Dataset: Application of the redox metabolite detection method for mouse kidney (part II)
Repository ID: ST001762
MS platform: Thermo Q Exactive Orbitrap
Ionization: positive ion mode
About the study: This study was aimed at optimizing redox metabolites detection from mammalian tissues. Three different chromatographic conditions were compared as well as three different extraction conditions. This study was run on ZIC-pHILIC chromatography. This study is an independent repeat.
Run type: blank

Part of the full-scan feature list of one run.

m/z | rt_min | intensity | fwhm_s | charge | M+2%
332.162 | 18.07 | 2.2e4 | 10 | - | -
184.144 | 18.07 | 2.1e4 | 15 | - | -
168.138 | 18.09 | 3.0e4 | 76 | - | -
218.936 | 18.09 | 2.6e4 | 57 | - | -
187.133 | 18.09 | 2.6e4 | 135 | - | -
262.165 | 18.09 | 2.4e4 | 40 | - | -
74.098 | 18.09 | 2.4e4 | 13 | - | -
144.065 | 18.09 | 2.0e4 | 13 | - | -
125.060 | 18.09 | 2.0e4 | 13 | - | -
353.120 | 18.09 | 1.9e4 | 21 | - | -
572.826 | 18.12 | 2.5e4 | 19 | - | -
257.152 | 18.12 | 2.4e4 | 28 | - | -
238.143 | 18.12 | 1.9e4 | 18 | - | -
556.854 | 18.14 | 2.7e4 | 52 | - | -
158.137 | 18.14 | 2.2e4 | 30 | - | -
145.122 | 18.17 | 2.7e4 | 63 | - | -
297.948 | 18.17 | 2.7e4 | 31 | - | -
203.993 | 18.17 | 2.5e4 | 13 | - | -
403.937 | 18.17 | 2.2e4 | 13 | - | -
344.227 | 18.17 | 2.2e4 | 12 | - | -
174.149 | 18.17 | 2.2e4 | 16 | - | -
685.202 | 18.19 | 2.8e4 | 63 | - | -
145.019 | 18.19 | 2.5e4 | 54 | - | -
117.102 | 18.19 | 2.4e4 | 16 | - | -
229.143 | 18.19 | 2.2e4 | 12 | - | -
199.123 | 18.19 | 2.1e4 | 33 | - | -
243.206 | 18.19 | 1.7e4 | 9 | - | -
554.813 | 18.22 | 2.5e4 | 24 | - | -
153.138 | 18.22 | 2.4e4 | 22 | - | -
221.074 | 18.22 | 2.4e4 | 30 | - | -
496.870 | 18.22 | 2.1e4 | 12 | - | -
221.117 | 18.22 | 1.9e4 | 15 | - | -
173.017 | 18.24 | 2.8e4 | 12 | - | -
155.070 | 18.24 | 2.7e4 | 33 | - | -
189.148 | 18.24 | 2.6e4 | 57 | - | -
225.148 | 18.24 | 2.2e4 | 30 | - | -
162.076 | 18.27 | 2.1e4 | 15 | - | -
438.884 | 18.27 | 1.9e4 | 19 | - | -
335.907 | 18.29 | 3.3e4 | 121 | - | -
313.175 | 18.29 | 2.5e4 | 13 | - | -
218.138 | 18.29 | 2.4e4 | 19 | - | -
690.795 | 18.29 | 2.4e4 | 37 | - | -
245.222 | 18.29 | 2.3e4 | 13 | - | -
343.295 | 18.29 | 2.1e4 | 19 | - | -
445.119 | 18.29 | 2.0e4 | 16 | - | -
263.910 | 18.29 | 2.0e4 | 28 | - | -
304.899 | 18.32 | 2.3e4 | 31 | - | -
209.165 | 18.32 | 2.0e4 | 16 | - | -
278.927 | 18.32 | 2.0e4 | 15 | - | -
437.925 | 18.32 | 2.0e4 | 16 | - | -
237.169 | 18.34 | 2.0e4 | 12 | - | -
184.144 | 18.34 | 1.8e4 | 6 | - | -
184.133 | 18.37 | 2.9e4 | 37 | - | -
234.148 | 18.37 | 2.8e4 | 75 | - | -
372.857 | 18.37 | 2.8e4 | 24 | - | -
453.874 | 18.37 | 2.5e4 | 9 | - | -
260.149 | 18.37 | 2.4e4 | 25 | - | -
415.916 | 18.37 | 2.2e4 | 10 | - | -
326.146 | 18.37 | 2.1e4 | 28 | - | -
213.185 | 18.37 | 2.1e4 | 34 | - | -
281.920 | 18.39 | 2.5e4 | 37 | - | -
195.088 | 18.39 | 2.4e4 | 24 | - | -
334.910 | 18.39 | 2.2e4 | 37 | - | -
294.880 | 18.39 | 2.1e4 | 27 | - | -
154.122 | 18.39 | 1.9e4 | 15 | - | -
417.238 | 18.42 | 2.5e4 | 39 | - | -
210.112 | 18.42 | 2.4e4 | 21 | - | -
142.086 | 18.44 | 2.8e4 | 42 | - | -
98.096 | 18.44 | 2.7e4 | 67 | - | -
173.117 | 18.44 | 2.4e4 | 39 | - | -
181.122 | 18.47 | 2.9e4 | 57 | - | -
499.204 | 18.47 | 2.4e4 | 37 | - | -
259.963 | 18.47 | 1.9e4 | 12 | - | -
145.170 | 18.49 | 2.9e4 | 178 | - | -
436.341 | 18.49 | 2.8e4 | 10 | - | -
203.143 | 18.49 | 2.6e4 | 81 | - | -
338.907 | 18.49 | 2.4e4 | 6 | - | -
242.175 | 18.49 | 2.0e4 | 13 | - | -
612.182 | 18.52 | 3.3e4 | 79 | - | -
196.105 | 18.52 | 2.7e4 | 36 | - | -
256.165 | 18.52 | 2.6e4 | 33 | - | -
217.191 | 18.52 | 2.3e4 | 12 | - | -
329.955 | 18.52 | 2.3e4 | 13 | - | -
445.119 | 18.52 | 2.3e4 | 12 | - | -
124.097 | 18.52 | 2.2e4 | 10 | - | -
243.206 | 18.52 | 2.2e4 | 13 | - | -
157.097 | 18.52 | 1.9e4 | 7 | - | -
229.235 | 18.54 | 3.1e4 | 243 | - | -
209.165 | 18.54 | 2.2e4 | 46 | - | -
314.146 | 18.54 | 2.1e4 | 36 | - | -
305.251 | 18.57 | 2.7e4 | 36 | - | -
251.164 | 18.57 | 2.5e4 | 10 | - | -
572.826 | 18.57 | 2.4e4 | 15 | - | -
199.123 | 18.57 | 2.3e4 | 7 | - | -
124.039 | 18.57 | 2.1e4 | 33 | - | -
304.936 | 18.57 | 1.7e4 | 13 | - | -
88.112 | 18.59 | 2.1e4 | 13 | - | -
540.797 | 18.59 | 1.6e4 | 9 | - | -
337.940 | 18.62 | 2.7e4 | 72 | - | -
335.945 | 18.62 | 2.7e4 | 18 | - | -
453.873 | 18.62 | 2.3e4 | 15 | - | -
359.922 | 18.64 | 3.1e4 | 90 | - | -
379.899 | 18.64 | 2.7e4 | 9 | - | -
335.907 | 18.64 | 2.5e4 | 24 | - | -
218.864 | 18.64 | 2.4e4 | 19 | - | -
290.268 | 18.64 | 2.4e4 | 39 | - | -
394.839 | 18.64 | 2.2e4 | 7 | - | -
539.163 | 18.64 | 2.1e4 | 55 | - | -
313.175 | 18.64 | 1.9e4 | 9 | - | -
332.005 | 18.67 | 3.1e4 | 148 | - | -
496.870 | 18.67 | 2.9e4 | 13 | - | -
312.899 | 18.67 | 2.8e4 | 148 | - | -
544.805 | 18.67 | 2.4e4 | 15 | - | -
347.965 | 18.67 | 2.1e4 | 28 | - | -
122.060 | 18.67 | 2.0e4 | 33 | - | -
166.144 | 18.67 | 1.8e4 | 15 | - | -
195.138 | 18.69 | 2.4e4 | 57 | - | -
283.165 | 18.69 | 2.3e4 | 13 | - | -
257.152 | 18.72 | 2.7e4 | 13 | - | -
252.123 | 18.72 | 2.7e4 | 40 | - | -
275.943 | 18.72 | 2.6e4 | 9 | - | -
221.074 | 18.72 | 2.3e4 | 9 | - | -
322.905 | 18.74 | 3.0e4 | 16 | - | -
126.052 | 18.74 | 2.1e4 | 9 | - | -
150.027 | 18.74 | 2.0e4 | 15 | - | -
162.112 | 18.77 | 2.4e4 | 15 | - | -
218.138 | 18.77 | 2.1e4 | 34 | - | -
339.131 | 18.77 | 2.0e4 | 13 | - | -
326.146 | 18.77 | 2.0e4 | 18 | - | -
494.849 | 18.79 | 3.0e4 | 37 | - | -
121.101 | 18.79 | 2.5e4 | 82 | - | -
187.096 | 18.79 | 2.4e4 | 21 | - | -
237.169 | 18.82 | 1.9e4 | 28 | - | -
300.201 | 18.84 | 2.6e4 | 37 | - | -
213.185 | 18.84 | 2.2e4 | 25 | - | -
178.969 | 18.84 | 1.7e4 | 10 | - | -
116.002 | 18.87 | 3.0e4 | 132 | - | -
129.102 | 18.87 | 2.4e4 | 18 | - | -
471.883 | 18.89 | 2.3e4 | 18 | - | -
144.065 | 18.89 | 2.0e4 | 12 | - | -
448.363 | 18.94 | 3.1e4 | 18 | - | -
536.863 | 18.94 | 3.0e4 | 24 | - | -
234.148 | 18.94 | 2.4e4 | 19 | - | -
160.133 | 18.94 | 2.2e4 | 42 | - | -
144.102 | 18.97 | 2.9e4 | 48 | - | -
216.159 | 18.97 | 2.7e4 | 13 | - | -
124.097 | 18.97 | 2.5e4 | 42 | - | -
260.149 | 18.97 | 2.5e4 | 54 | - | -
191.128 | 18.97 | 2.2e4 | 66 | - | -
195.088 | 18.97 | 2.1e4 | 10 | - | -
556.854 | 18.97 | 1.9e4 | 12 | - | -
294.880 | 18.97 | 1.8e4 | 16 | - | -
236.073 | 18.97 | 1.8e4 | 13 | - | -
194.154 | 18.99 | 3.1e4 | 121 | - | -
204.123 | 18.99 | 2.8e4 | 48 | - | -
405.299 | 18.99 | 2.4e4 | 22 | - | -
313.175 | 18.99 | 2.4e4 | 16 | - | -
214.939 | 18.99 | 2.3e4 | 39 | - | -
482.848 | 18.99 | 2.3e4 | 27 | - | -
759.221 | 18.99 | 2.2e4 | 19 | - | -
136.076 | 18.99 | 1.8e4 | 13 | - | -
140.107 | 19.02 | 2.7e4 | 72 | - | -
275.943 | 19.02 | 2.4e4 | 16 | - | -
154.123 | 19.02 | 2.3e4 | 30 | - | -
499.205 | 19.02 | 2.2e4 | 21 | - | -
229.199 | 19.02 | 2.1e4 | 37 | - | -
198.962 | 19.02 | 2.0e4 | 28 | - | -
126.053 | 19.02 | 2.0e4 | 7 | - | -
275.956 | 19.04 | 2.5e4 | 24 | - | -
107.070 | 19.04 | 2.1e4 | 28 | - | -
522.824 | 19.04 | 1.9e4 | 12 | - | -
203.955 | 19.04 | 1.8e4 | 18 | - | -
210.112 | 19.09 | 2.4e4 | 10 | - | -
246.169 | 19.09 | 1.9e4 | 21 | - | -
360.902 | 19.12 | 3.1e4 | 109 | - | -
214.099 | 19.12 | 2.5e4 | 15 | - | -
251.164 | 19.12 | 2.3e4 | 18 | - | -
262.165 | 19.14 | 2.4e4 | 21 | - | -
124.040 | 19.14 | 1.8e4 | 24 | - | -
173.153 | 19.17 | 2.4e4 | 15 | - | -
158.137 | 19.19 | 2.6e4 | 16 | - | -
142.086 | 19.19 | 2.4e4 | 18 | - | -
184.144 | 19.19 | 2.2e4 | 7 | - | -
162.112 | 19.22 | 2.7e4 | 15 | - | -
606.767 | 19.22 | 2.5e4 | 18 | - | -
229.216 | 19.22 | 2.0e4 | 27 | - | -
208.133 | 19.22 | 1.8e4 | 12 | - | -
217.191 | 19.24 | 2.9e4 | 33 | - | -
234.134 | 19.24 | 2.6e4 | 16 | - | -
133.101 | 19.24 | 2.4e4 | 9 | - | -
125.060 | 19.24 | 2.3e4 | 52 | - | -
418.855 | 19.24 | 2.0e4 | 10 | - | -
416.871 | 19.27 | 2.9e4 | 27 | - | -
314.146 | 19.27 | 2.3e4 | 22 | - | -
217.180 | 19.27 | 2.1e4 | 9 | - | -
181.122 | 19.29 | 2.9e4 | 30 | - | -
445.120 | 19.29 | 2.1e4 | 13 | - | -
276.940 | 19.29 | 2.0e4 | 7 | - | -
544.805 | 19.32 | 3.0e4 | 42 | - | -
188.941 | 19.32 | 2.6e4 | 43 | - | -
221.074 | 19.32 | 2.3e4 | 10 | - | -
166.144 | 19.37 | 2.2e4 | 22 | - | -
300.201 | 19.39 | 3.2e4 | 28 | - | -
290.268 | 19.42 | 2.5e4 | 36 | - | -
189.123 | 19.44 | 2.6e4 | 49 | - | -
512.852 | 19.44 | 2.3e4 | 7 | - | -
262.143 | 19.47 | 2.3e4 | 18 | - | -
422.838 | 19.49 | 3.0e4 | 84 | - | -
187.945 | 19.49 | 2.1e4 | 12 | - | -
326.146 | 19.49 | 1.9e4 | 27 | - | -
186.912 | 19.52 | 3.1e4 | 52 | - | -
256.175 | 19.54 | 2.9e4 | 15 | - | -
628.748 | 19.54 | 2.8e4 | 21 | - | -
217.107 | 19.54 | 2.7e4 | 60 | - | -
154.123 | 19.54 | 2.5e4 | 22 | - | -
173.117 | 19.57 | 2.7e4 | 12 | - | -
122.096 | 19.57 | 2.5e4 | 78 | - | -
160.133 | 19.57 | 2.3e4 | 28 | - | -
212.033 | 19.59 | 2.9e4 | 37 | - | -
169.170 | 19.59 | 2.1e4 | 9 | - | -
330.845 | 19.62 | 3.2e4 | 39 | - | -
405.299 | 19.62 | 2.2e4 | 28 | - | -
173.153 | 19.64 | 3.1e4 | 33 | - | -
622.788 | 19.64 | 2.7e4 | 24 | - | -
342.861 | 19.64 | 2.5e4 | 21 | - | -
129.102 | 19.64 | 2.4e4 | 21 | - | -
126.053 | 19.67 | 2.5e4 | 48 | - | -
260.149 | 19.67 | 2.4e4 | 19 | - | -
174.985 | 19.67 | 2.2e4 | 12 | - | -
224.185 | 19.67 | 2.1e4 | 7 | - | -
317.191 | 19.67 | 2.1e4 | 21 | - | -
124.040 | 19.67 | 1.7e4 | 10 | - | -
187.133 | 19.69 | 2.6e4 | 66 | - | -
144.102 | 19.69 | 2.6e4 | 12 | - | -
256.165 | 19.69 | 2.3e4 | 57 | - | -
162.953 | 19.72 | 3.0e4 | 40 | - | -
346.883 | 19.72 | 2.9e4 | 52 | - | -
130.958 | 19.72 | 2.8e4 | 66 | - | -
230.139 | 19.72 | 2.4e4 | 12 | - | -
235.205 | 19.72 | 2.1e4 | 36 | - | -
685.202 | 19.72 | 2.1e4 | 19 | - | -
454.842 | 19.74 | 3.3e4 | 49 | - | -
592.828 | 19.74 | 2.8e4 | 21 | - | -
202.144 | 19.74 | 2.5e4 | 69 | - | -
142.086 | 19.74 | 2.2e4 | 19 | - | -
189.148 | 19.77 | 3.3e4 | 88 | - | -
74.098 | 19.77 | 3.0e4 | 48 | - | -
654.828 | 19.77 | 2.8e4 | 22 | - | -
213.185 | 19.77 | 2.7e4 | 49 | - | -
339.131 | 19.77 | 2.2e4 | 39 | - | -
174.149 | 19.77 | 2.1e4 | 12 | - | -
363.897 | 19.79 | 2.9e4 | 60 | - | -
285.200 | 19.79 | 2.7e4 | 39 | - | -
540.796 | 19.79 | 2.4e4 | 22 | - | -
177.112 | 19.79 | 1.9e4 | 10 | - | -
154.122 | 19.79 | 1.8e4 | 7 | - | -
728.751 | 19.79 | 1.8e4 | 15 | - | -
240.930 | 19.82 | 3.2e4 | 85 | - | -
614.810 | 19.82 | 3.2e4 | 19 | - | -
228.934 | 19.82 | 3.1e4 | 27 | - | -
191.128 | 19.82 | 2.3e4 | 12 | - | -
125.060 | 19.82 | 2.2e4 | 15 | - | -
91.054 | 19.82 | 2.0e4 | 21 | - | -
372.875 | 19.84 | 3.2e4 | 40 | - | -
128.948 | 19.84 | 2.8e4 | 39 | - | -
346.895 | 19.84 | 2.6e4 | 18 | - | -
256.058 | 19.84 | 2.2e4 | 15 | - | -
560.787 | 19.84 | 2.1e4 | 19 | - | -
204.123 | 19.84 | 2.0e4 | 16 | - | -
155.070 | 19.86 | 2.7e4 | 21 | - | -
406.862 | 19.89 | 2.7e4 | 30 | - | -
632.847 | 19.89 | 2.6e4 | 21 | - | -
570.808 | 19.89 | 2.3e4 | 15 | - | -
283.165 | 19.89 | 2.2e4 | 12 | - | -
112.076 | 19.89 | 2.0e4 | 9 | - | -
439.220 | 19.89 | 1.9e4 | 12 | - | -
548.865 | 19.91 | 3.3e4 | 24 | - | -
412.869 | 19.91 | 3.2e4 | 52 | - | -
350.892 | 19.91 | 2.2e4 | 39 | - | -
410.859 | 19.94 | 2.9e4 | 37 | - | -
273.167 | 19.94 | 1.9e4 | 13 | - | -
124.097 | 19.96 | 3.3e4 | 7 | - | -
195.088 | 19.96 | 2.5e4 | 78 | - | -
253.923 | 19.96 | 2.3e4 | 16 | - | -
417.238 | 19.96 | 2.0e4 | 12 | - | -
262.143 | 19.99 | 2.9e4 | 48 | - | -
137.096 | 19.99 | 2.1e4 | 9 | - | -
644.768 | 20.01 | 2.0e4 | 10 | - | -
208.133 | 20.01 | 2.0e4 | 10 | - | -
204.123 | 20.04 | 2.6e4 | 25 | - | -
107.070 | 20.04 | 2.3e4 | 24 | - | -
539.164 | 20.04 | 2.2e4 | 22 | - | -
98.096 | 20.06 | 2.7e4 | 21 | - | -
390.831 | 20.06 | 2.6e4 | 30 | - | -
488.810 | 20.06 | 2.4e4 | 19 | - | -
195.138 | 20.06 | 2.3e4 | 25 | - | -
129.102 | 20.06 | 2.1e4 | 12 | - | -
160.133 | 20.06 | 2.0e4 | 9 | - | -
499.204 | 20.06 | 2.0e4 | 13 | - | -
524.857 | 20.09 | 2.8e4 | 91 | - | -
416.871 | 20.09 | 2.5e4 | 22 | - | -
536.863 | 20.09 | 2.2e4 | 13 | - | -
256.175 | 20.14 | 2.9e4 | 66 | - | -
121.101 | 20.14 | 2.8e4 | 63 | - | -
273.253 | 20.14 | 2.2e4 | 12 | - | -
313.310 | 20.16 | 2.2e4 | 21 | - | -
534.841 | 20.16 | 1.9e4 | 10 | - | -
160.152 | 20.16 | 1.8e4 | 10 | - | -
458.885 | 20.19 | 2.4e4 | 16 | - | -
423.864 | 20.21 | 2.4e4 | 16 | - | -
313.175 | 20.21 | 2.2e4 | 18 | - | -
126.091 | 20.21 | 2.0e4 | 11 | - | -
126.053 | 20.24 | 2.8e4 | 38 | - | -
151.075 | 20.24 | 2.7e4 | 10 | - | -
188.941 | 20.24 | 2.5e4 | 28 | - | -
144.102 | 20.26 | 2.6e4 | 27 | - | -
187.945 | 20.26 | 2.1e4 | 26 | - | -
499.204 | 20.29 | 2.3e4 | 17 | - | -
209.165 | 20.31 | 2.3e4 | 14 | - | -
204.159 | 20.31 | 2.0e4 | 12 | - | -
759.220 | 20.34 | 2.2e4 | 11 | - | -
275.943 | 20.34 | 1.6e4 | 18 | - | -
137.984 | 20.36 | 2.2e4 | 14 | - | -
144.065 | 20.36 | 1.8e4 | 11 | - | -
140.997 | 20.39 | 2.0e4 | 8 | - | -
158.137 | 20.41 | 2.4e4 | 18 | - | -
130.958 | 20.41 | 2.3e4 | 18 | - | -
332.185 | 20.41 | 2.2e4 | 21 | - | -
379.874 | 20.41 | 2.1e4 | 22 | - | -
344.227 | 20.41 | 1.6e4 | 11 | - | -
167.143 | 20.44 | 2.4e4 | 15 | - | -
382.844 | 20.44 | 2.0e4 | 11 | - | -
214.099 | 20.46 | 2.2e4 | 15 | - | -
198.962 | 20.51 | 2.5e4 | 33 | - | -
380.899 | 20.51 | 2.2e4 | 19 | - | -
419.891 | 20.51 | 1.9e4 | 12 | - | -
256.165 | 20.56 | 2.4e4 | 13 | - | -
235.205 | 20.59 | 2.5e4 | 12 | - | -
262.165 | 20.59 | 2.5e4 | 18 | - | -
234.951 | 20.59 | 2.4e4 | 27 | - | -
258.928 | 20.59 | 2.4e4 | 33 | - | -
155.070 | 20.59 | 2.4e4 | 6 | - | -
480.821 | 20.59 | 2.0e4 | 12 | - | -
166.144 | 20.61 | 2.2e4 | 29 | - | -
234.148 | 20.61 | 2.0e4 | 16 | - | -
230.139 | 20.61 | 1.8e4 | 11 | - | -
536.863 | 20.64 | 3.0e4 | 20 | - | -
534.791 | 20.64 | 2.3e4 | 21 | - | -
390.831 | 20.64 | 1.9e4 | 10 | - | -
160.901 | 20.69 | 2.6e4 | 42 | - | -
276.940 | 20.69 | 2.4e4 | 17 | - | -
332.185 | 20.69 | 2.4e4 | 12 | - | -
133.101 | 20.69 | 1.6e4 | 24 | - | -
122.096 | 20.71 | 2.2e4 | 12 | - | -
159.065 | 20.71 | 2.1e4 | 26 | - | -
289.933 | 20.74 | 3.1e4 | 20 | - | -
173.117 | 20.76 | 2.4e4 | 38 | - | -
367.911 | 20.76 | 2.0e4 | 14 | - | -
78.013 | 20.81 | 2.3e4 | 21 | - | -
182.009 | 20.86 | 2.0e4 | 15 | - | -
464.373 | 20.89 | 2.5e4 | 17 | - | -
363.897 | 20.91 | 2.4e4 | 7 | - | -
